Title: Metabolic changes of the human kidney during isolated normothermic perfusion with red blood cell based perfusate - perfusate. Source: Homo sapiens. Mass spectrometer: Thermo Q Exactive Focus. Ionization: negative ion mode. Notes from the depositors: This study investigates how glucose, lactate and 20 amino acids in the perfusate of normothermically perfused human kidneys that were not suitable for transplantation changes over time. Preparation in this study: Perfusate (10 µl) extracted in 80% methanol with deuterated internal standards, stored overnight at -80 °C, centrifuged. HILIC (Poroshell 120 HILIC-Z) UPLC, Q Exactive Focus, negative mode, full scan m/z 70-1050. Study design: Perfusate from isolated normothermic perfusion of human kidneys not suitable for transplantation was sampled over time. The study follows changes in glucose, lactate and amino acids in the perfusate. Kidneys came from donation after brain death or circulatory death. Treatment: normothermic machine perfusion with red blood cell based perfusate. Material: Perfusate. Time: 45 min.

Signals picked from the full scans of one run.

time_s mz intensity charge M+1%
1375 116.928 2.2e6 - -
1375 115.007 1.1e6 - -
1375 163.088 4.5e5 - -
1377 213.078 5.4e5 - -
1377 147.093 8.8e5 - -
1379 149.108 3.3e5 1 10
1379 73.029 8.4e5 - -
1454 172.958 3.2e5 - -
1457 212.075 2.5e6 1 11
1459 155.002 1.4e6 - -
1459 94.981 1.0e6 - -
1459 286.079 8.6e5 1 7
1459 119.035 6.2e5 1 4
1459 255.233 6.1e5 1 16
1459 82.030 4.9e5 - -
1459 346.099 6.1e5 1 10
1477 94.981 1.2e6 - -
1477 119.035 7.8e5 1 4
1477 82.030 5.4e5 1 4
1478 155.002 1.4e6 1 2
1481 119.035 5.8e5 - -
1481 155.002 1.4e6 1 2
1485 155.002 1.4e6 1 2
1488 212.075 2.6e6 1 11
1488 155.002 1.3e6 1 2
1488 94.981 1.1e6 - -
1488 286.078 9.3e5 1 7
1488 119.035 6.9e5 1 4
1488 346.099 6.4e5 1 10
1488 255.233 6.4e5 1 16
1488 82.030 5.2e5 1 4
1488 172.958 3.4e5 - -
1488 283.264 3.1e5 1 17
1492 212.075 2.6e6 - -
1492 155.002 1.6e6 1 2
1492 286.079 9.1e5 1 5
1492 119.035 6.7e5 1 5
1492 346.099 6.1e5 1 10
1492 255.233 6.0e5 1 16
